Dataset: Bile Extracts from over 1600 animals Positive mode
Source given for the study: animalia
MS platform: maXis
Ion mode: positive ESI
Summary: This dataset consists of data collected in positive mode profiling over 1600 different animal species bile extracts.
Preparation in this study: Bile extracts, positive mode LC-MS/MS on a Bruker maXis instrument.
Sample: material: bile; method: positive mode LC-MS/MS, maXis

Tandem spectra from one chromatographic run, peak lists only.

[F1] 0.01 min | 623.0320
540.0061   100; 623.0315   91; 558.0159   35; 477.9871   33; 393.9691   24
475.9905   23; 455.9865   22; 415.9708   17; 413.9787   14; 541.0113   13
331.9533   12; 351.9602   9; 289.9426   7; 457.9812   7; 353.9541   6
478.9807   5; 329.9566   5; 287.9472   5; 269.9409   5; 416.9532   5
559.0242   5; 352.9464   4

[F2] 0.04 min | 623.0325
540.0053   100; 623.0320   94; 477.9893   42; 558.0166   32; 393.9695   26
475.9940   25; 455.9858   21; 413.9750   16; 415.9713   16; 541.0107   13
331.9525   13; 351.9582   10; 457.9853   8; 289.9407   7; 333.9489   6
373.9618   6; 269.9381   5; 353.9535   5; 478.9832   5; 395.9660   5
352.9462   4; 287.9452   4

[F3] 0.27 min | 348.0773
221.0172   100; 280.0896   24; 104.1066   13; 198.9730   6; 222.0205   5
281.0958   3; 223.0254   1

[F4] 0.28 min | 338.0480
221.0172   100; 280.0886   22; 104.1071   17; 135.0004   6; 222.0239   3
281.0915   2; 214.0028   2; 203.0510   2; 160.0295   1; 203.0137   1
199.9784   1; 134.0178   1

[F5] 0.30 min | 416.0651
221.0170   100; 280.0893   46; 104.1071   15; 214.0036   8; 222.0187   7
198.9729   5; 281.0958   4; 176.9966   1; 105.1075   1; 223.0203   1

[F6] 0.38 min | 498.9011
226.9497   100; 158.9635   95; 221.0174   18; 176.0641   16; 280.0891   12
162.0538   9; 149.0192   8; 226.0472   8; 184.9778   6; 104.1070   4
216.9286   3; 192.0405   3; 296.0627   2; 242.9286   2; 135.0009   2
248.0278   2; 229.9819   2; 227.9588   2; 357.0332   2; 214.9480   2
228.9644   2; 150.0255   2

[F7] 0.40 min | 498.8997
158.9638   100; 226.9509   80; 280.0862   11; 221.0195   10; 149.0159   10
184.9773   5; 176.0589   5; 214.0041   4; 162.0536   3; 181.0141   3
281.9862   3; 104.1073   3; 242.9259   3; 164.9892   2; 161.0136   2
297.0550   2; 162.0360   2; 217.0008   2; 248.0264   2; 227.9561   2
296.0757   2; 216.9229   2

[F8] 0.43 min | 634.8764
226.9511   100; 158.9639   54; 280.0882   13; 242.9254   7; 227.9563   6
362.9264   6; 297.0571   5; 221.0197   4; 174.9378   4; 210.0488   4
176.0690   3; 149.0157   3; 181.0131   3; 106.9495   3; 430.9120   3
296.0639   2; 216.9277   2; 162.0533   2; 161.0162   2; 298.0245   2
104.1016   2; 220.9923   2

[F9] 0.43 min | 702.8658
226.9510   100; 158.9647   24; 280.0898   14; 362.9212   8; 242.9240   5
227.9543   5; 296.0652   5; 221.0191   4; 430.9124   4; 216.9246   4
294.9442   3; 644.0181   3; 149.0182   2; 352.8880   2; 104.1058   2
297.0487   2; 226.0290   2; 232.8959   2; 281.0908   2; 174.9406   2
228.9587   2; 210.0534   2

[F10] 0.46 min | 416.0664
221.0192   100; 280.0919   42; 210.0503   20; 104.1053   11; 214.0041   9
198.9766   6; 222.0210   5; 281.0988   4; 181.0063   3; 281.0385   2
158.9628   2; 213.9642   2; 226.9588   2; 214.9498   2; 248.0932   2
105.1111   2; 239.0370   1; 160.9783   1; 215.9380   1; 282.0486   1
216.9324   1; 199.9641   1

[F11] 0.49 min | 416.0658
221.0176   100; 280.0912   46; 210.0500   13; 104.1036   10; 222.0235   10
214.0039   9; 198.9722   7; 174.0186   4; 209.9994   3; 281.0820   3
220.9180   3; 162.0589   2; 161.0406   2; 226.0482   2; 176.0431   2
203.9966   2; 120.9877   2; 160.0221   2; 212.0526   2; 152.0643   2
211.0591   2; 213.9644   2

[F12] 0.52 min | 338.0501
221.0173   100; 280.0914   20; 104.1059   13; 222.0182   8; 210.0499   6
214.0070   4; 272.9732   3; 134.9977   3; 116.0260   2; 177.0047   2
199.9877   2; 223.0055   2; 281.0947   2; 194.9959   2; 159.0234   2
125.0646   2; 205.0145   2; 283.1809   2; 247.0441   2

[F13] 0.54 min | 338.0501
221.0188   100; 280.0944   19; 104.1063   16; 272.9690   5; 220.9577   4
280.0372   3; 222.0244   3; 203.0607   3; 281.0886   3; 161.0773   2
146.9824   2; 276.0849   2; 221.9771   2; 210.0425   2; 112.0544   2
299.0693   2; 199.9695   2; 246.0625   2; 192.0295   2; 212.0532   2

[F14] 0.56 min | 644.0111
280.0923   100; 221.0178   67; 287.0609   20; 644.0195   18; 281.0933   16
104.1072   15; 177.0116   14; 296.0585   8; 205.0461   8; 243.0209   6
202.9976   5; 282.1016   5; 527.1622   5; 149.0345   5; 233.0304   5
223.0235   5; 206.0426   5; 222.0260   5; 216.0991   4; 266.0787   4
280.0406   4; 260.0390   4

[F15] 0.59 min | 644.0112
280.0913   100; 221.0175   53; 104.1067   25; 281.1003   17; 296.0735   9
177.0117   9; 198.9741   8; 287.0711   5; 163.0337   5; 280.0275   5
281.0352   5; 317.0575   4; 392.9520   4; 250.8682   4; 361.0847   4
238.9974   4; 287.0447   4; 441.0858   4; 176.0783   4; 422.2290   3
409.0403   3; 134.9973   3

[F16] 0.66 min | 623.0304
540.0043   100; 623.0311   87; 280.0915   74; 477.9874   39; 221.0195   37
558.0191   33; 475.9932   25; 393.9700   23; 413.9781   19; 455.9897   18
541.0066   17; 104.1058   15; 415.9709   12; 331.9492   10; 457.9780   9
289.9461   8; 351.9524   7; 353.9539   7; 329.9601   7; 269.9347   6
296.0649   6; 309.9519   6

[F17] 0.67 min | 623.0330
623.0313   100; 539.9999   94; 280.0896   54; 477.9875   32; 221.0197   30
558.0172   30; 393.9742   20; 475.9884   19; 455.9948   19; 541.0054   16
331.9576   16; 415.9700   15; 413.9701   13; 351.9569   10; 104.1050   9
457.9720   7; 292.9271   7; 247.9315   6; 329.9450   6; 411.9866   6
353.9544   6; 291.9447   6

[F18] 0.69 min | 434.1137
221.0190   100; 280.0896   31; 104.1061   13; 198.9737   9; 222.0270   7
281.0982   6; 177.0108   5; 220.9437   4; 281.0696   3; 168.9568   3
105.1078   3; 243.0289   2; 105.0009   2; 262.0643   2; 280.0285   2
281.0066   2; 236.9967   2; 205.0525   2; 175.1275   2; 271.0231   2
373.1145   2; 212.0886   2

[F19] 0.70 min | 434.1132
221.0183   100; 280.0880   31; 104.1078   21; 198.9747   13; 222.0226   5
177.0113   3; 214.0122   3; 223.0246   2; 280.0180   2; 176.0455   2
296.0533   2; 153.0485   2; 161.0217   2; 228.1028   2; 174.0358   2
377.0963   2; 279.9795   2; 216.0080   2; 150.0102   1; 175.1170   1
236.9956   1; 224.0337   1

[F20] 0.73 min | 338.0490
221.0162   100; 104.1060   24; 280.0895   19; 240.1083   5; 207.0248   5
162.0459   4; 116.0741   3; 301.1271   3; 128.0253   3; 173.0218   3
222.0231   3; 189.0808   3; 232.0946   3; 105.1096   3; 230.1111   3
190.0680   3; 224.0800   3; 294.1125   3; 97.0691   3; 198.0484   3

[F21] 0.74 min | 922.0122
922.0114   100; 280.0918   52; 221.0155   19; 104.1047   15; 198.9702   5
281.0958   4; 296.0717   4; 617.0527   3; 331.0427   3; 421.2227   3

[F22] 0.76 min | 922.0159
922.0158   100; 280.0913   45; 221.0180   12; 104.1085   10; 296.0608   8
280.0291   5; 159.0042   3; 354.0316   3; 789.9911   3; 537.1880   3
192.9531   3; 421.2304   3; 677.9949   3

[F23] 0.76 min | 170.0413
113.0710   100; 100.0828   87; 153.0233   83; 151.0238   82

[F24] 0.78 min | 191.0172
169.0342   100; 151.0251   22; 146.0616   12; 152.0237   10; 170.0327   9
162.0460   9; 150.9897   7; 147.0650   6; 172.0234   5; 99.9419   5
154.0502   5; 187.0571   4; 134.9916   4

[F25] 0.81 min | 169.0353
169.0353   100; 151.0225   11; 153.0191   4; 133.0122   4; 114.9986   3
152.0285   3; 135.0090   3; 144.0575   2

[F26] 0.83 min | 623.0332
540.0077   100; 623.0305   93; 477.9898   43; 558.0181   38; 393.9711   28
475.9935   26; 455.9842   23; 415.9738   16; 413.9777   14; 331.9547   12
541.0060   12; 457.9852   8; 351.9562   8; 290.9337   7; 291.9372   7
333.9512   7; 289.9422   7; 478.9803   6; 125.9909   5; 373.9711   5
559.0115   5; 352.9437   5

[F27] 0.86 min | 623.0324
540.0059   100; 623.0330   90; 477.9875   41; 558.0137   31; 393.9705   25
475.9936   24; 455.9854   22; 415.9697   15; 413.9803   14; 541.0054   12
331.9529   11; 351.9620   10; 457.9736   8; 395.9705   7; 289.9438   7
559.0181   6; 353.9563   5; 373.9623   5; 287.9459   5; 349.9586   5
329.9589   5; 269.9373   5

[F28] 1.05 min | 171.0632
169.0350   100; 151.0203   16; 133.0119   11; 95.0519   10; 169.0016   9
110.0538   6; 126.0822   5; 135.0099   5; 114.0674   4

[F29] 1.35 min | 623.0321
540.0065   100; 623.0336   92; 477.9881   36; 558.0169   32; 475.9932   24
393.9702   24; 455.9886   21; 415.9710   16; 413.9789   16; 541.0046   11
331.9512   10; 351.9617   7; 289.9412   7; 457.9850   7; 478.9867   6
287.9484   6; 290.9259   6; 373.9638   5; 329.9609   5; 353.9557   4
395.9647   4; 411.9826   4

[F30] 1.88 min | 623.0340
540.0051   100; 623.0321   94; 477.9887   44; 558.0186   36; 393.9702   24
455.9893   22; 475.9942   21; 415.9750   15; 413.9783   14; 331.9529   14
541.0092   12; 351.9572   9; 289.9405   8; 457.9857   8; 291.9355   6
353.9580   6; 395.9677   5; 373.9638   5; 287.9480   5; 478.9781   5
269.9305   4; 333.9494   4

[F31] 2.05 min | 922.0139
922.0120   100; 789.9999   6; 677.9860   2; 285.1269   1; 280.1283   1
280.0790   1; 342.0952   1; 677.9315   1; 329.1155   1; 445.2519   1
225.0775   1; 213.9942   1; 418.9932   1

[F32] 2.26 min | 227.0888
162.0539   100; 192.9783   69; 210.9859   68; 180.0659   64; 208.0626   53
190.0501   46; 218.9838   43; 193.9810   35; 164.0746   30; 134.0559   27
138.0531   26; 182.0915   25; 135.0660   22; 227.0907   21; 106.0632   20
182.9568   20; 137.0523   19; 120.0812   19; 99.0975   18; 185.0598   17
148.0289   16; 116.0511   16

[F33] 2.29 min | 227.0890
192.9839   100; 211.9920   61; 210.9926   57; 227.0865   42; 193.9770   33
180.0651   32; 167.0765   28; 125.0829   27; 164.0681   27; 194.9799   27
150.0936   24; 105.0392   23; 200.0692   23; 112.0421   23; 116.0227   22
150.0424   21; 95.0482   21; 179.1306   21; 168.0705   18; 208.0742   18
136.0486   18; 123.0778   17

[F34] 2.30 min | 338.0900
162.0538   100; 163.0494   18; 162.0257   11; 113.0189   9; 120.0819   9
149.0618   8; 95.0544   7; 219.0851   7; 181.0542   6; 216.0732   6
137.0387   6; 166.0873   6; 169.0586   6; 175.0631   6; 122.0652   6
102.0607   6; 208.1077   6; 205.0661   6; 248.0895   5; 123.1189   5
146.0370   5; 224.0558   5

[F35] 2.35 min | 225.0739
192.9802   100; 210.9921   46; 209.0150   26; 105.0692   21; 218.9833   21
136.0648   19; 162.0540   18; 180.0605   18; 134.0599   16; 120.0448   14
223.1419   14; 108.0868   13; 168.0719   13; 210.9451   12; 118.0743   12
173.0061   12; 154.0743   12; 142.0739   11; 150.0463   11; 123.0630   11
161.0648   11; 97.0214   11

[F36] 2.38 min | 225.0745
192.9799   100; 210.9914   41; 218.9810   7; 164.9561   6; 117.0710   5
198.9610   4; 124.0726   4; 211.9797   4; 165.0293   4; 157.0007   4
134.0587   3; 115.0633   3; 197.9454   3; 153.0747   3; 106.0668   3
184.0598   3; 214.9891   3; 111.0864   3; 139.0164   3; 148.0601   3
149.0227   3; 152.1118   3

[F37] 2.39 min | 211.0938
120.0804   100; 103.0540   43; 192.9805   38; 157.0010   14; 107.0467   12
194.9693   10; 120.0419   10; 138.0564   9; 121.0833   9; 194.0880   8
123.0493   7; 198.9854   7; 172.9926   7; 132.0334   6; 168.0699   6
106.0661   6; 97.0607   6; 183.1536   6; 136.0478   5; 152.0703   5

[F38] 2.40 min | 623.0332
540.0036   100; 623.0318   97; 477.9879   39; 558.0175   29; 475.9929   22
393.9696   21; 455.9865   20; 415.9722   15; 413.9759   15; 541.0114   15
331.9508   12; 457.9828   9; 289.9431   7; 351.9575   7; 287.9463   6
478.9857   6; 333.9482   5; 353.9548   5; 373.9678   5; 395.9639   5
291.9393   4; 352.9494   4

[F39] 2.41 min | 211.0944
120.0797   100; 103.0544   32; 121.0848   23; 192.9773   14; 104.0567   10
138.0577   9; 167.0657   8; 120.0446   8; 198.9947   8; 154.0687   7
118.0642   7; 105.0616   7; 152.0731   6; 156.9981   5; 199.9597   5
164.0759   5; 172.9870   4; 113.0366   4; 114.0569   4; 131.0757   4
136.0822   4; 139.0476   4

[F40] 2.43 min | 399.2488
184.0731   100; 152.0694   77; 180.0651   52; 199.0755   25; 104.1049   22
212.0869   21; 124.9982   14; 98.9861   12; 255.0794   12; 217.1393   10
143.0114   10; 153.0666   10; 192.0723   10; 211.0959   10; 346.9524   9
266.0876   8; 120.0782   8; 226.0774   8; 198.0867   7; 248.1004   7
184.0337   7; 140.0753   7

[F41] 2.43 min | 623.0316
623.0310   100; 540.0065   95; 477.9916   36; 558.0170   30; 475.9955   25
393.9700   24; 455.9888   17; 415.9702   14; 413.9769   14; 541.0014   11
331.9520   11; 351.9573   7; 478.9845   7; 457.9799   6; 289.9403   5
291.9391   5; 373.9613   4; 309.9528   4; 353.9554   4; 559.0138   4
333.9470   4; 287.9469   4

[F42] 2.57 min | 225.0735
192.9794   100; 164.0763   75; 210.9893   54; 108.0775   33; 136.0739   33
181.0603   29; 162.0516   27; 149.0590   23; 148.0388   23; 138.0444   18
95.0831   17; 135.0953   17; 180.0991   16; 208.0652   16; 179.0260   15
216.9656   15; 134.0493   14; 176.0107   14; 167.0296   14; 193.9785   14
216.9920   13; 211.9604   13

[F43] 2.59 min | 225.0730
192.9741   100; 210.9887   99; 120.0448   67; 136.0818   63; 164.0683   63
162.0567   51; 166.0513   50; 189.0543   49; 147.0781   48; 149.0472   41
124.0424   40; 116.0503   38; 180.0684   38; 133.0970   36; 172.9976   36
141.0554   36; 142.0762   34; 180.0855   32; 167.0543   31; 103.0575   30
179.0217   29; 106.0608   28

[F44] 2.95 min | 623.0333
540.0057   100; 623.0335   92; 477.9879   37; 558.0184   36; 475.9935   26
393.9678   24; 455.9895   19; 413.9747   16; 415.9712   13; 331.9544   11
289.9450   10; 540.9982   10; 457.9810   8; 351.9607   7; 478.9891   6
353.9571   6; 309.9537   5; 287.9504   5; 347.1169   5; 333.9478   5
395.9659   5; 352.9448   4

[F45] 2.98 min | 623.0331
623.0333   100; 540.0068   91; 477.9916   36; 558.0164   32; 475.9948   25
393.9698   22; 455.9865   20; 415.9677   15; 413.9758   14; 541.0072   11
331.9499   9; 351.9592   8; 457.9908   7; 289.9453   5; 373.9617   5
353.9586   5; 478.9848   4; 333.9485   4; 291.9432   4; 125.9914   4
395.9628   4; 391.9770   4

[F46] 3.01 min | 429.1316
258.0986   100; 283.1049   72; 257.0927   62; 272.1161   60; 300.1114   54
241.0974   52; 318.1199   44; 184.0744   35; 255.1159   31; 259.1037   31
243.0734   26; 299.1028   24; 254.0995   23; 240.0827   21; 215.0816   20
285.0912   19; 244.0777   17; 201.0646   16; 269.1281   15; 271.1060   15
243.1079   14; 239.0856   13

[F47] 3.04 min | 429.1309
184.0731   100; 283.1093   91; 241.0956   88; 257.0946   73; 258.0974   59
300.1082   59; 269.1263   52; 272.1176   52; 255.1122   44; 318.1193   44
259.1077   39; 315.1333   31; 254.1058   29; 243.0759   28; 285.0866   22
271.1112   21; 299.1044   20; 282.1000   16; 215.0787   15; 239.0830   15
226.0754   14; 242.0821   14

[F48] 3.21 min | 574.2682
236.0583   100; 126.0223   19; 524.2291   17; 208.0598   16; 154.0833   13
237.0656   13; 399.2100   12; 271.1671   11; 381.2020   11; 506.2167   9
353.2140   9; 482.2170   9; 218.0485   9; 507.2328   8; 353.1936   7
525.2182   7; 238.0550   7; 464.2106   6; 382.2150   6; 363.1866   6
253.1132   6; 215.1091   5

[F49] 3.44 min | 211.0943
166.1228   100; 124.0754   93; 138.1266   36; 96.0807   17; 167.1225   11
137.0862   10; 125.0817   8; 139.1332   8; 135.0799   8; 95.0728   7
98.0622   7; 112.0786   7; 110.0598   7; 109.0883   6; 105.0678   5
122.0578   4; 181.0889   4; 111.0406   4; 181.0710   4; 184.1303   4
112.1123   3; 182.0824   3

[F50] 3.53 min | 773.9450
462.2650   100; 480.2756   42; 463.2686   29; 498.2867   28; 337.2515   16
481.2789   13; 516.2961   11; 499.2899   9; 464.2666   8; 482.2757   4
338.2549   4; 517.3025   3; 500.2876   3; 319.2408   3; 465.2672   2
227.1437   1; 126.0212   1; 208.0629   1; 518.2993   1

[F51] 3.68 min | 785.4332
462.2650   100; 480.2755   34; 463.2698   32; 337.2510   21; 498.2857   15
484.2350   11; 481.2796   10; 464.2677   10; 485.2394   6; 538.2734   6
338.2553   6; 499.2885   5; 516.2960   4; 319.2397   4; 502.2467   4
482.2770   3; 520.2603   3; 486.2395   3; 539.2800   3; 208.0634   2
126.0213   2; 465.2680   2

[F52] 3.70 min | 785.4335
462.2658   100; 480.2762   34; 463.2696   31; 337.2520   23; 498.2879   15
484.2360   12; 464.2679   10; 481.2793   9; 338.2541   5; 485.2379   5
538.2756   4; 499.2886   4; 319.2411   4; 516.2983   4; 520.2599   3
502.2500   3; 486.2368   3; 227.1432   3; 482.2779   3; 208.0624   2
126.0212   2; 465.2685   2

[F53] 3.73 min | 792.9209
462.2655   100; 480.2764   32; 463.2695   28; 337.2507   19; 498.2859   15
500.2142   12; 481.2805   9; 464.2684   9; 554.2434   6; 499.2904   5
338.2564   5; 518.2181   4; 501.2169   4; 516.2999   4; 319.2432   3
482.2803   2; 555.2488   2; 227.1412   2; 465.2666   2; 126.0234   2
519.2220   2; 502.2197   2

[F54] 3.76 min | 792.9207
462.2661   100; 480.2765   35; 463.2697   29; 337.2516   20; 498.2882   16
500.2153   14; 481.2794   10; 464.2667   8; 554.2463   7; 338.2549   5
518.2220   5; 499.2877   5; 516.2963   4; 501.2195   4; 319.2386   3
482.2747   2; 555.2510   2; 227.1428   2; 465.2673   2; 502.2159   2
126.0211   2; 536.2343   2

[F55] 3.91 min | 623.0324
540.0068   100; 623.0316   99; 477.9903   40; 558.0168   39; 393.9703   24
475.9936   22; 455.9884   19; 413.9753   14; 415.9722   13; 331.9532   12
541.0089   11; 351.9608   8; 289.9412   7; 353.9553   6; 287.9469   5
290.9267   5; 274.9309   5; 329.9584   5; 395.9702   5; 559.0233   5
457.9807   5; 494.0066   4

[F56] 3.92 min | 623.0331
540.0058   100; 623.0322   96; 477.9902   42; 558.0195   35; 475.9922   23
393.9691   22; 455.9865   20; 415.9716   16; 413.9766   15; 541.0085   13
331.9539   12; 289.9425   9; 351.9585   8; 457.9834   6; 290.9257   6
329.9589   6; 291.9368   5; 559.0147   5; 269.9370   5; 287.9471   5
478.9857   4; 395.9672   4

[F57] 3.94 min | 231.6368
126.0211   100; 121.0978   27; 157.0977   19; 145.1004   18; 185.1321   17
199.1453   16; 95.0852   15; 213.1642   15; 183.1164   15; 171.1151   14
159.1173   14; 225.1630   13; 128.0173   13; 139.1098   13; 209.1311   11
211.1451   11; 108.0144   11; 169.0998   10; 201.1658   10; 147.1137   10
107.0845   9; 122.1069   9

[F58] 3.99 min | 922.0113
922.0156   100; 462.2623   13; 480.2717   6; 463.2662   6; 294.1554   5
337.2486   3; 789.9959   3; 677.9627   3; 319.2376   2; 481.2837   2
516.2997   2; 213.1654   1; 303.2018   1; 404.1787   1; 408.2105   1
464.2524   1; 338.2534   1; 481.2366   1; 499.2889   1; 790.9738   1
406.2070   1; 403.2111   1

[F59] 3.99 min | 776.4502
462.2660   100; 480.2763   43; 463.2691   31; 498.2870   27; 337.2508   16
481.2797   13; 516.2975   10; 464.2671   10; 499.2897   8; 259.1438   4
482.2784   4; 338.2547   4; 517.3002   3; 319.2416   3; 500.2892   3
465.2699   2; 227.1423   2; 126.0215   2; 208.0634   1; 518.3031   1
352.1569   1; 483.2793   1

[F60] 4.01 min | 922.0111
922.0116   100; 462.2635   19; 480.2757   7; 337.2516   5; 463.2664   4
498.2857   3; 481.2753   3; 464.2687   3; 338.2491   2; 789.9504   2
789.9954   2; 677.9889   2; 538.2559   2; 319.2418   1; 462.1817   1
677.9340   1; 299.1815   1; 412.1541   1; 300.1811   1; 226.1111   1
353.1736   1; 499.2930   1
